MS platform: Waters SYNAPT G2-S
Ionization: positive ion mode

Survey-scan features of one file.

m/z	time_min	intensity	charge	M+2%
564.332	20.40	4.4e2	-	-
588.382	20.41	5.1e2	-	-
543.376	20.41	3.1e2	-	-
453.425	20.41	4.5e2	-	-
435.237	20.41	3.5e2	-	-
546.356	20.41	3.1e2	-	-
413.325	20.41	3.0e2	-	-
382.291	20.41	3.2e2	-	-
551.331	20.42	4.9e2	-	-
410.792	20.42	3.9e2	-	-
400.342	20.42	5.7e2	-	-
353.054	20.42	5.4e2	-	-
239.248	20.42	4.6e2	-	-
454.440	20.42	3.9e2	-	-
545.342	20.43	5.0e2	-	-
297.048	20.43	3.7e2	-	-
421.226	20.43	3.6e2	-	-
544.375	20.43	3.4e2	2	-
242.285	20.43	5.6e2	-	-
426.077	20.43	4.0e2	-	-
369.288	20.43	3.1e2	-	-
481.321	20.43	3.0e2	-	-
516.351	20.44	4.2e2	-	-
170.130	20.44	4.1e2	-	-
562.319	20.44	3.9e2	-	-
304.299	20.44	3.5e2	-	-
151.097	20.44	3.5e2	-	-
530.381	20.45	4.4e2	-	-
336.313	20.45	4.1e2	-	-
397.304	20.45	3.8e2	-	-
452.317	20.45	5.5e2	-	-
559.383	20.45	4.2e2	1	-
257.259	20.45	3.5e2	-	-
551.888	20.45	3.4e2	-	-
434.098	20.45	5.5e2	-	-
374.258	20.45	4.5e2	-	-
221.031	20.45	3.0e2	-	-
504.327	20.47	3.1e2	-	-
159.971	20.47	3.0e2	-	-
556.445	20.47	3.9e2	-	-
332.227	20.47	4.2e2	-	-
588.375	20.47	3.5e2	-	-
434.260	20.49	3.6e2	-	-
344.280	20.49	3.4e2	-	-
373.252	20.49	3.2e2	-	-
347.273	20.49	3.0e2	-	-
559.886	20.49	3.6e2	-	-
540.214	20.49	5.1e2	-	-
555.184	20.49	4.5e2	-	-
307.309	20.49	4.1e2	-	-
283.049	20.49	3.2e2	-	-
443.205	20.49	3.1e2	-	-
327.337	20.50	5.6e2	-	-
536.258	20.50	4.9e2	-	-
550.324	20.50	4.1e2	-	-
433.257	20.50	5.9e2	-	-
528.880	20.50	4.0e2	2	-
550.312	20.50	3.5e2	-	-
564.327	20.50	3.4e2	-	-
518.231	20.51	3.1e2	-	-
523.304	20.51	3.5e2	-	-
396.263	20.51	3.0e2	-	-
515.352	20.51	6.1e2	-	-
170.131	20.51	3.9e2	-	-
551.337	20.52	4.2e2	-	-
382.289	20.52	3.8e2	-	-
317.700	20.52	3.4e2	-	-
451.821	20.52	3.2e2	-	-
468.124	20.52	3.2e2	-	-
588.373	20.52	3.2e2	-	-
404.308	20.52	5.9e2	-	-
512.416	20.52	4.8e2	-	-
563.348	20.53	3.5e2	-	-
468.389	20.53	3.2e2	-	-
559.393	20.53	3.1e2	-	-
551.388	20.53	5.3e2	-	-
537.381	20.53	3.1e2	-	-
549.329	20.53	5.2e2	-	-
373.258	20.53	5.1e2	-	-
297.047	20.53	4.2e2	-	-
381.807	20.53	3.0e2	-	-
550.321	20.54	6.0e2	-	-
434.237	20.54	5.6e2	-	-
341.266	20.54	5.2e2	-	-
435.239	20.54	3.1e2	-	-
503.324	20.54	4.9e2	-	-
419.221	20.54	3.1e2	-	-
251.022	20.55	3.2e2	-	-
317.198	20.55	5.7e2	2	-
363.286	20.55	3.2e2	-	-
445.120	20.56	3.4e2	-	-
373.100	20.56	3.3e2	-	-
388.255	20.56	3.0e2	-	-
337.359	20.57	5.2e2	-	-
657.218	20.57	4.6e2	-	-
279.094	20.57	4.5e2	-	-
279.280	20.57	4.5e2	-	-
372.102	20.57	3.0e2	-	-
433.256	20.57	5.3e2	-	-
272.260	20.57	4.3e2	-	-
551.328	20.57	4.1e2	-	-
413.320	20.57	3.3e2	-	-
367.926	20.58	3.9e2	3	-
444.350	20.58	3.4e2	-	-
381.803	20.58	3.2e2	-	-
415.036	20.58	5.0e2	-	-
490.411	20.58	4.9e2	-	-
111.092	20.58	4.6e2	-	-
191.056	20.58	3.4e2	-	-
347.316	20.58	3.2e2	-	-
427.334	20.59	3.1e2	-	-
515.352	20.59	3.9e2	-	-
382.295	20.60	3.7e2	-	-
434.096	20.60	3.6e2	-	-
551.385	20.61	3.2e2	-	-
257.259	20.61	3.1e2	-	-
351.338	20.61	3.0e2	-	-
370.295	20.63	3.4e2	-	-
407.224	20.63	3.0e2	-	-
327.339	20.64	4.7e2	-	-
372.103	20.64	3.9e2	-	-
474.325	20.64	4.5e2	-	-
332.229	20.64	4.4e2	-	-
395.102	20.64	5.2e2	-	-
588.380	20.64	4.7e2	-	-
363.286	20.64	3.5e2	-	-
283.049	20.64	3.5e2	-	-
397.301	20.64	3.4e2	-	-
562.320	20.64	3.2e2	-	-
452.319	20.65	5.9e2	2	-
337.358	20.65	4.3e2	-	-
317.201	20.65	4.1e2	-	-
434.250	20.65	4.4e2	-	-
563.426	20.65	3.8e2	-	-
270.316	20.65	3.2e2	-	-
283.053	20.65	3.6e2	-	-
746.558	20.65	3.0e2	-	-
503.325	20.66	4.5e2	-	-
304.300	20.66	3.7e2	-	-
344.279	20.66	3.3e2	-	-
372.106	20.66	5.0e2	-	-
552.379	20.66	4.3e2	-	-
466.819	20.66	3.6e2	2	-
294.693	20.66	3.1e2	-	-
595.361	20.67	5.6e2	-	-
550.318	20.67	5.2e2	-	-
559.369	20.67	4.5e2	-	-
488.354	20.67	3.9e2	-	-
245.065	20.67	3.0e2	-	-
544.301	20.67	3.0e2	-	-
544.379	20.68	4.7e2	-	-
382.302	20.68	3.5e2	-	-
468.122	20.68	3.5e2	-	-
529.379	20.68	3.8e2	-	-
563.349	20.68	3.7e2	-	-
404.809	20.68	3.0e2	-	-
550.313	20.68	5.2e2	-	-
427.409	20.68	4.8e2	-	-
348.326	20.68	3.7e2	-	-
746.564	20.68	3.6e2	-	-
457.355	20.68	3.6e2	-	-
341.273	20.69	5.3e2	-	-
545.359	20.70	4.7e2	-	-
268.264	20.70	3.1e2	-	-
413.323	20.70	4.0e2	-	-
546.349	20.71	4.7e2	-	-
382.291	20.71	3.9e2	-	-
453.424	20.71	3.6e2	-	-
501.379	20.71	3.4e2	-	-
283.050	20.71	4.6e2	-	-
552.388	20.71	3.7e2	-	-
369.288	20.71	3.1e2	-	-
603.403	20.71	3.9e2	-	-
444.352	20.71	3.6e2	-	-
415.037	20.72	4.4e2	-	-
551.333	20.72	5.3e2	-	-
524.305	20.73	5.1e2	-	-
457.350	20.73	4.4e2	-	-
562.315	20.73	3.1e2	-	-
191.056	20.73	3.0e2	-	-
454.432	20.73	4.6e2	-	-
294.218	20.73	3.5e2	-	-
657.218	20.73	4.4e2	1	-
411.296	20.73	4.0e2	-	-
486.113	20.73	3.1e2	-	-
536.884	20.73	3.0e2	-	-
356.069	20.74	3.6e2	-	-
329.316	20.74	3.5e2	-	-
407.220	20.74	5.6e2	1	-
388.255	20.74	3.8e2	-	-
540.449	20.74	3.2e2	-	-
355.368	20.74	3.1e2	-	-
372.100	20.74	4.4e2	-	-
603.403	20.74	3.8e2	-	-
380.338	20.75	5.9e2	-	-
337.358	20.75	4.8e2	-	-
546.358	20.75	3.7e2	-	-
568.336	20.75	3.3e2	-	-
504.321	20.75	3.1e2	-	-
413.326	20.76	3.9e2	-	-
367.929	20.76	3.0e2	-	-
357.069	20.77	3.3e2	-	-
507.347	20.77	3.0e2	-	-
490.413	20.77	5.9e2	-	-
407.224	20.77	4.1e2	-	-
488.355	20.77	3.6e2	-	-
381.802	20.78	4.7e2	-	-
475.248	20.78	3.8e2	-	-
341.776	20.78	3.2e2	-	-
373.099	20.78	3.7e2	-	-
314.240	20.79	5.8e2	-	-
544.307	20.79	4.6e2	-	-
198.186	20.79	4.4e2	-	-
336.225	20.79	4.0e2	-	-
373.259	20.79	5.9e2	-	-
507.326	20.79	4.3e2	-	-
372.286	20.79	3.2e2	-	-
619.378	20.80	3.7e2	-	-
510.337	20.81	4.7e2	-	-
503.323	20.81	3.5e2	-	-
702.536	20.81	4.2e2	-	-
147.012	20.81	3.2e2	-	-
552.379	20.81	3.0e2	-	-
470.278	20.81	5.1e2	-	-
211.206	20.81	4.6e2	-	-
551.891	20.81	3.7e2	-	-
564.337	20.81	3.0e2	-	-
633.390	20.82	6.0e2	-	-
372.761	20.82	4.6e2	-	-
488.252	20.82	3.6e2	-	-
410.270	20.82	3.6e2	-	-
373.005	20.82	3.1e2	3	-
373.189	20.82	3.0e2	-	-
507.320	20.84	4.6e2	-	-
373.082	20.84	5.1e2	-	-
373.346	20.84	4.2e2	-	-
373.030	20.84	3.4e2	-	-
373.114	20.84	3.0e2	-	-
372.987	20.85	5.2e2	-	-
373.142	20.85	4.5e2	-	-
372.925	20.85	3.7e2	-	-
373.036	20.85	3.6e2	-	-
530.382	20.85	3.5e2	-	-
562.319	20.85	3.3e2	-	-
503.321	20.85	3.9e2	-	-
372.836	20.88	4.3e2	-	-
476.298	20.88	3.8e2	-	-
373.155	20.88	3.7e2	-	-
551.387	20.89	5.1e2	-	-
397.298	20.89	4.7e2	-	-
474.330	20.89	3.6e2	-	-
370.296	20.89	3.3e2	-	-
244.227	20.89	4.6e2	-	-
373.127	20.89	4.1e2	-	-
279.094	20.89	4.7e2	-	-
746.557	20.89	3.8e2	-	-
559.888	20.89	3.6e2	-	-
540.450	20.89	3.0e2	-	-
466.323	20.90	4.1e2	-	-
544.381	20.90	4.0e2	-	-
507.342	20.90	3.3e2	-	-
347.316	20.90	4.1e2	-	-
341.273	20.91	4.7e2	2	-
634.391	20.91	3.1e2	-	-
529.381	20.91	3.1e2	-	-
490.414	20.91	3.8e2	-	-
373.102	20.92	6.0e2	-	-
317.200	20.92	5.7e2	-	-
466.820	20.92	3.5e2	-	-
746.567	20.92	3.3e2	-	-
294.218	20.92	3.0e2	-	-
474.326	20.92	5.4e2	-	-
434.246	20.92	4.6e2	-	-
404.310	20.92	3.9e2	-	-
356.072	20.93	5.2e2	-	-
544.303	20.93	3.3e2	-	-
294.692	20.93	3.2e2	-	-
467.123	20.93	6.1e2	-	-
391.342	20.93	4.8e2	-	-
353.053	20.93	3.7e2	-	-
404.304	20.93	4.3e2	-	-
452.394	20.93	4.0e2	-	-
473.835	20.93	3.3e2	-	-
549.335	20.94	5.2e2	-	-
509.417	20.94	4.5e2	-	-
382.290	20.95	4.2e2	-	-
163.076	20.95	3.1e2	-	-
407.341	20.95	3.8e2	-	-
563.350	20.95	3.1e2	-	-
445.120	20.95	3.1e2	-	-
429.313	20.95	4.3e2	-	-
396.262	20.95	3.6e2	-	-
454.441	20.96	4.2e2	-	-
332.227	20.96	3.8e2	2	-
474.348	20.96	3.5e2	-	-
336.345	20.96	4.0e2	-	-
230.248	20.96	6.0e2	-	-
410.789	20.96	4.3e2	-	-
404.306	20.96	4.1e2	-	-
507.325	20.96	3.4e2	-	-
658.508	20.96	3.3e2	-	-
372.100	20.97	4.4e2	-	-
702.535	20.97	4.0e2	1	-
567.320	20.97	3.5e2	-	-
595.357	20.97	3.5e2	-	-
468.123	20.97	3.4e2	-	-
329.252	20.97	4.3e2	-	-
444.349	20.97	3.2e2	-	-
611.353	20.97	5.8e2	-	-
559.384	20.97	4.2e2	-	-
370.295	20.97	3.4e2	-	-
550.316	20.98	4.8e2	-	-
453.429	20.98	3.8e2	-	-
373.098	20.98	3.4e2	-	-
426.074	20.98	3.2e2	-	-
504.324	20.98	3.4e2	-	-
645.532	20.98	3.0e2	1	-
474.341	20.99	5.2e2	-	-
395.763	20.99	4.5e2	-	-
381.800	20.99	4.5e2	2	-
451.363	20.99	3.8e2	-	-
427.075	20.99	3.4e2	-	-
564.324	20.99	3.3e2	-	-
451.820	20.99	3.1e2	-	-
540.455	21.00	3.0e2	-	-
354.286	21.01	4.8e2	-	-
603.401	21.01	4.2e2	1	-
424.366	21.01	3.1e2	-	-
347.317	21.01	3.5e2	-	-
559.390	21.01	3.3e2	-	-
245.067	21.01	3.2e2	-	-
415.037	21.01	3.0e2	-	-
297.045	21.01	5.2e2	-	-
507.316	21.01	4.3e2	-	-
475.250	21.01	3.0e2	-	-
556.437	21.02	3.4e2	-	-
501.379	21.02	3.0e2	-	-
463.252	21.02	3.7e2	-	-
270.316	21.03	3.7e2	-	-
433.256	21.03	6.0e2	-	-
551.327	21.03	4.5e2	1	-
612.356	21.03	3.3e2	-	-
544.380	21.04	4.7e2	-	-
546.351	21.04	3.2e2	-	-
221.032	21.04	3.0e2	-	-
348.325	21.04	3.9e2	-	-
452.314	21.04	3.7e2	-	-
551.389	21.04	5.6e2	-	-
552.377	21.04	3.0e2	-	-
544.305	21.05	5.4e2	-	-
588.378	21.05	4.9e2	-	-
468.392	21.05	4.7e2	-	-
297.083	21.05	4.7e2	-	-
540.450	21.05	3.5e2	-	-
633.383	21.05	3.1e2	-	-
369.288	21.05	3.0e2	-	-
519.320	21.05	5.0e2	-	-
544.844	21.05	3.2e2	-	-
563.426	21.05	3.1e2	-	-
434.098	21.05	3.1e2	-	-
614.479	21.05	3.8e2	-	-
584.473	21.06	4.6e2	-	-
373.260	21.06	4.3e2	-	-
517.374	21.06	4.6e2	-	-
551.335	21.06	4.4e2	-	-
452.823	21.06	4.2e2	-	-
551.383	21.06	3.9e2	-	-
411.294	21.06	3.5e2	-	-
600.470	21.06	3.5e2	-	-
644.494	21.06	3.2e2	-	-
702.535	21.07	4.2e2	-	-
451.822	21.07	4.1e2	-	-
464.249	21.07	3.9e2	-	-
413.324	21.07	3.4e2	-	-
588.386	21.07	5.1e2	-	-
595.365	21.07	4.2e2	-	-
564.333	21.07	3.8e2	-	-
98.962	21.07	3.2e2	-	-
444.350	21.07	3.7e2	-	-
503.325	21.07	3.6e2	-	-
382.292	21.07	3.6e2	-	-
489.270	21.07	3.1e2	-	-
550.314	21.08	5.4e2	1	-
452.395	21.08	4.0e2	-	-
329.251	21.08	3.5e2	-	-
372.754	21.08	5.5e2	2	-
517.370	21.08	4.5e2	-	-
474.328	21.08	3.7e2	-	-
475.250	21.08	3.6e2	-	-
415.037	21.08	3.1e2	-	-
434.254	21.08	3.0e2	-	-
170.129	21.09	4.4e2	-	-
163.061	21.09	3.3e2	-	-
658.509	21.09	6.0e2	-	-
355.368	21.09	3.2e2	-	-
245.067	21.09	3.1e2	-	-
549.329	21.09	3.6e2	-	-
413.321	21.10	3.7e2	-	-
294.219	21.12	5.2e2	-	-
595.357	21.12	4.7e2	-	-
